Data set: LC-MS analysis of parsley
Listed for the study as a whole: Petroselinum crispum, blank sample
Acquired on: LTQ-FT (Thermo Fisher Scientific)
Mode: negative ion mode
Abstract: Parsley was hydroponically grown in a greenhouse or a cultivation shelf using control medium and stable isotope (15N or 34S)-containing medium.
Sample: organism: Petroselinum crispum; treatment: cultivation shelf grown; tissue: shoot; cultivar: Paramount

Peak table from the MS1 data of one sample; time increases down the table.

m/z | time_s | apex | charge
1074.343 | 2613 | 8.2e4 | -
849.357 | 2613 | 6.9e4 | 1
377.182 | 2613 | 4.8e4 | -
691.246 | 2613 | 4.7e4 | 1
895.422 | 2613 | 4.5e4 | -
819.333 | 2613 | 4.2e4 | -
687.289 | 2613 | 3.8e4 | -
596.224 | 2613 | 2.3e4 | -
399.130 | 2613 | 2.2e4 | -
635.253 | 2613 | 1.7e4 | -
860.450 | 2613 | 1.4e4 | -
613.214 | 2616 | 1.6e5 | -
361.150 | 2616 | 1.0e5 | 1
901.290 | 2616 | 9.5e4 | -
683.259 | 2616 | 3.6e4 | -
418.099 | 2616 | 3.4e4 | -
741.304 | 2616 | 3.2e4 | 1
451.182 | 2616 | 3.2e4 | -
651.195 | 2616 | 2.9e4 | -
924.327 | 2616 | 2.8e4 | -
473.198 | 2616 | 2.7e4 | -
699.178 | 2619 | 1.3e5 | 1
349.186 | 2619 | 6.2e4 | -
547.111 | 2619 | 3.8e4 | -
295.082 | 2619 | 3.1e4 | -
535.181 | 2619 | 2.9e4 | -
561.195 | 2619 | 2.6e4 | -
845.300 | 2619 | 2.6e4 | -
875.295 | 2619 | 2.6e4 | -
393.176 | 2622 | 1.0e5 | -
373.150 | 2622 | 6.4e4 | -
581.188 | 2622 | 3.2e4 | -
631.181 | 2622 | 2.9e4 | -
396.195 | 2622 | 2.0e4 | -
698.366 | 2622 | 1.4e4 | -
299.079 | 2625 | 1.1e5 | 1
343.068 | 2625 | 8.3e4 | -
501.234 | 2625 | 5.1e4 | 1
737.252 | 2625 | 3.9e4 | -
729.386 | 2625 | 3.0e4 | -
409.078 | 2625 | 2.6e4 | -
457.134 | 2625 | 2.0e4 | -
389.074 | 2625 | 1.2e4 | -
453.139 | 2625 | 1.1e4 | -
688.222 | 2628 | 1.3e5 | 1
857.402 | 2628 | 8.8e4 | 1
673.235 | 2628 | 6.9e4 | -
1032.300 | 2628 | 6.2e4 | -
633.233 | 2628 | 5.3e4 | -
1076.285 | 2628 | 4.2e4 | -
657.200 | 2628 | 4.1e4 | -
687.143 | 2628 | 4.0e4 | -
433.207 | 2628 | 3.9e4 | -
433.113 | 2628 | 3.3e4 | -
465.269 | 2628 | 3.0e4 | -
675.255 | 2628 | 1.5e4 | -
161.045 | 2628 | 1.2e4 | -
417.213 | 2631 | 1.5e5 | 1
718.233 | 2631 | 6.2e4 | -
431.156 | 2631 | 5.8e4 | -
689.221 | 2631 | 4.8e4 | -
1062.292 | 2631 | 3.4e4 | -
571.258 | 2631 | 3.2e4 | -
605.241 | 2631 | 2.9e4 | -
647.217 | 2631 | 2.7e4 | -
349.150 | 2631 | 1.8e4 | -
514.257 | 2631 | 1.7e4 | -
441.197 | 2635 | 9.9e4 | 1
467.119 | 2635 | 8.9e4 | -
583.333 | 2635 | 5.6e4 | 1
514.187 | 2635 | 4.2e4 | -
485.223 | 2635 | 3.5e4 | -
665.137 | 2635 | 1.9e4 | -
405.177 | 2635 | 1.7e4 | -
525.247 | 2635 | 1.4e4 | -
761.264 | 2638 | 9.6e4 | -
609.219 | 2638 | 5.2e4 | -
303.145 | 2638 | 3.4e4 | -
609.145 | 2638 | 2.8e4 | -
625.140 | 2638 | 2.3e4 | -
275.067 | 2641 | 8.2e4 | 1
607.261 | 2641 | 3.7e4 | -
857.196 | 2641 | 3.5e4 | 1
703.284 | 2641 | 2.4e4 | -
747.340 | 2641 | 1.9e4 | -
511.147 | 2641 | 1.4e4 | -
783.355 | 2641 | 1.1e4 | -
725.265 | 2643 | 5.1e4 | 1
543.172 | 2643 | 2.9e4 | -
1017.432 | 2643 | 2.6e4 | -
471.151 | 2643 | 2.5e4 | -
413.107 | 2643 | 1.9e4 | -
561.204 | 2643 | 1.6e4 | -
709.272 | 2646 | 9.1e4 | 1
695.145 | 2646 | 7.1e4 | 1
859.415 | 2646 | 6.4e4 | 1
483.208 | 2646 | 5.3e4 | -
945.421 | 2646 | 5.1e4 | 1
693.253 | 2646 | 4.4e4 | 1
755.181 | 2646 | 4.3e4 | -
